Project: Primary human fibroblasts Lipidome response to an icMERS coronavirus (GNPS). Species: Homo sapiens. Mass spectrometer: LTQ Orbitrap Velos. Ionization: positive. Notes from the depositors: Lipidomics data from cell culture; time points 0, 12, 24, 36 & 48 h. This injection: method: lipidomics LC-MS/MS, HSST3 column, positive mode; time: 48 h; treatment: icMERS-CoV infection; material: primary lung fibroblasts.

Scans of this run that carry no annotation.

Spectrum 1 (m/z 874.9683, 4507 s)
high (30-100%): 857.0470, 858.0876. mid (10-30%): 575.6279. low (0-10%): 562.8737, 577.7438, 590.7278, 601.7438, 618.9408, 619.9061, 689.7870, 814.9707.

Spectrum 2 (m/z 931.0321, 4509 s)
high (30-100%): 913.1946, 914.2163. mid (10-30%): 618.8363, 619.8320, 646.8904.

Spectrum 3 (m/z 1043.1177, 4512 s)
high (30-100%): 1008.4012, 1025.3730, 1026.3994. mid (10-30%): 538.8272, 687.8159, 969.3414, 983.3474. low (0-10%): 715.9546, 719.1155, 790.8715, 985.3110, 990.2919, 1007.4401, 1009.2557, 1024.5203.

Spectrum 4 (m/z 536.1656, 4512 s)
high (30-100%): 149.0447, 281.0510, 299.0616, 415.0361. mid (10-30%): 167.0553, 344.9760, 359.0284. low (0-10%): 221.0840, 223.0632, 225.0425, 239.0945, 326.9649, 341.0175, 417.8563.

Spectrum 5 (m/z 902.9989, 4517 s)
high (30-100%): 885.2316, 886.1991. mid (10-30%): 590.8402. low (0-10%): 603.6606, 646.9014, 884.2704.

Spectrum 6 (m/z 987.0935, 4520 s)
high (30-100%): 969.1674, 970.1836. low (0-10%): 927.1597, 952.1259, 968.2030.

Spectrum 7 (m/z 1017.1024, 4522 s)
high (30-100%): 1000.3063. mid (10-30%): 999.2251. low (0-10%): 1001.0314.

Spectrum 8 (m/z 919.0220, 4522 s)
high (30-100%): 184.0741, 246.7256, 356.3816, 357.0757, 475.8470, 489.2034, 516.1308, 634.8820, 765.1405, 815.6188, 901.0186. mid (10-30%): 434.3907, 668.3154, 857.3331.

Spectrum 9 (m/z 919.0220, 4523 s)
high (30-100%): 901.1775, 902.1581. mid (10-30%): 860.8722, 900.4658. low (0-10%): 522.7687, 563.8038, 641.5337, 680.9119, 805.1364, 829.9557, 845.8662, 855.0868, 857.1937, 859.0892, 859.8959, 883.1993, 884.1719, 884.9360.

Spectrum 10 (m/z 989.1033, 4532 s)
high (30-100%): 971.3809, 972.2406. low (0-10%): 689.9420, 929.9255, 954.1646, 970.6176.

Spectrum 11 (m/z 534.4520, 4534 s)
high (30-100%): 516.5442, 517.5057. mid (10-30%): 476.4862, 499.6034. low (0-10%): 195.1114, 268.3226, 371.0663, 422.7252, 425.3405, 439.4131, 458.4999, 474.5262, 475.2824, 492.3910, 498.6732, 506.7007.

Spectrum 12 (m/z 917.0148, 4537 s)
high (30-100%): 898.9846, 917.0102. mid (10-30%): 97.1014, 109.1012, 111.1168, 140.1167, 163.1081, 213.9265, 229.9542, 301.1494, 446.1997, 672.1064, 863.2714, 885.5750. low (0-10%): 106.9198, 127.1619, 261.0983.

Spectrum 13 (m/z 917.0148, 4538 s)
high (30-100%): 899.1813, 900.1559. low (0-10%): 800.7673, 857.0431, 857.9094, 881.3585, 882.2120, 898.4089.

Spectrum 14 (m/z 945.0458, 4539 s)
high (30-100%): 945.0459. mid (10-30%): 97.1012, 111.1171. low (0-10%): 106.9197, 122.8474, 123.1165, 161.0988, 300.3193, 312.1512, 319.1472, 358.3122, 471.9400, 874.7647, 908.2028.

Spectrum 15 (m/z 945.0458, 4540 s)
high (30-100%): 927.2858, 928.2340. low (0-10%): 926.4323.

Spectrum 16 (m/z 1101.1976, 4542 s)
high (30-100%): 1066.4508, 1083.3619, 1084.3459. mid (10-30%): 1041.5031. low (0-10%): 758.2939, 798.1055, 819.2334, 855.9943, 919.2806, 967.7129, 1025.3578, 1038.1798, 1043.0121, 1048.5472, 1085.3607.

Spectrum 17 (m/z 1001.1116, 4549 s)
high (30-100%): 983.2256, 984.3405. mid (10-30%): 640.8218, 739.6787, 869.2620, 941.0576, 942.0425, 965.0981, 966.2163, 967.4296. low (0-10%): 651.7173, 757.6780, 840.7747, 899.1604, 916.8046, 929.1937, 973.0753, 993.4008.

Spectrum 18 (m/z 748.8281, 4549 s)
high (30-100%): 184.0732, 300.3257, 338.3778. mid (10-30%): 748.8325. low (0-10%): 328.3563, 660.7377.

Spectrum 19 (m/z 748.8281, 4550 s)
high (30-100%): 300.3287. mid (10-30%): 338.4088. low (0-10%): 328.4079, 660.8975, 730.8014.

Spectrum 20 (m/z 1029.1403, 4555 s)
high (30-100%): 1011.2355, 1012.3479. mid (10-30%): 969.1260, 986.3947, 993.3029, 994.5022, 999.0806, 1009.8121. low (0-10%): 348.2656, 368.4050, 673.4304, 730.7172, 810.9453, 856.3439, 888.8745, 911.1664, 931.3652, 941.2301.

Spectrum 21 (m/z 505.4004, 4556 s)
high (30-100%): 487.5825, 488.4519. mid (10-30%): 281.1068, 283.1052, 497.0782. low (0-10%): 123.1331, 221.0129, 221.9245, 282.2068, 341.3999, 411.3091, 417.2080, 428.3849, 431.2971, 443.5351, 445.4652, 447.4505, 489.2436.

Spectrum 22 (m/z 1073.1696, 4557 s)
high (30-100%): 1056.4285. mid (10-30%): 1055.2118. low (0-10%): 1012.6887, 1014.2015.

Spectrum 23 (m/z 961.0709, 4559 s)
high (30-100%): 926.0215, 942.3474, 943.4155, 944.1571. mid (10-30%): 647.9062, 900.8706. low (0-10%): 646.9786, 649.0034, 902.8440.

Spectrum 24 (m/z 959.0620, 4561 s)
high (30-100%): 941.2854, 942.2494. mid (10-30%): 646.9164, 647.9180. low (0-10%): 898.9091, 940.2412, 943.0000.

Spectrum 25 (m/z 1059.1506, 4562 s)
high (30-100%): 1042.3698. low (0-10%): 1041.3403.

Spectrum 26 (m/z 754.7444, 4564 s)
high (30-100%): 609.8511, 613.7403, 623.8923, 637.9167, 695.7540, 696.6573, 736.7795. mid (10-30%): 392.3304, 608.7729, 622.7679, 636.9404, 656.6097, 695.0409, 733.2897, 737.7091. low (0-10%): 663.8282, 697.6803, 718.9829.

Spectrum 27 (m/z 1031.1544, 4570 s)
high (30-100%): 1013.1526, 1014.2693. mid (10-30%): 970.9626, 978.1987. low (0-10%): 555.5325, 626.6355, 676.1082, 714.3353, 740.6631, 859.8469, 872.5327, 946.8844, 948.1910, 983.2362, 985.0758, 995.3127, 996.0071, 1015.5143.

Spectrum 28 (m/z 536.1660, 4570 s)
high (30-100%): 149.0448, 281.0511, 299.0617, 415.0364. mid (10-30%): 167.0554, 344.9762, 359.0286, 503.1066. low (0-10%): 221.0840, 223.0635, 239.0948, 341.0179, 476.8702.

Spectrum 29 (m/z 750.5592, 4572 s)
high (30-100%): 364.3526, 390.4136, 732.1825, 732.8033, 733.7590. mid (10-30%): 361.4037, 365.3668, 387.4414, 392.4580, 469.6838, 511.7577, 512.7822, 609.7181, 691.9810. low (0-10%): 661.8253, 690.1964, 714.7002, 715.9729.

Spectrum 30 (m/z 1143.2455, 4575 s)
high (30-100%): 1069.5647, 1125.4124, 1126.3279. mid (10-30%): 532.5785, 639.4169, 781.1431, 808.5345, 819.2045, 871.2126, 891.7998, 941.9790, 1083.2665, 1084.1459, 1090.4180, 1097.2299, 1101.4777, 1108.3945, 1111.5988.
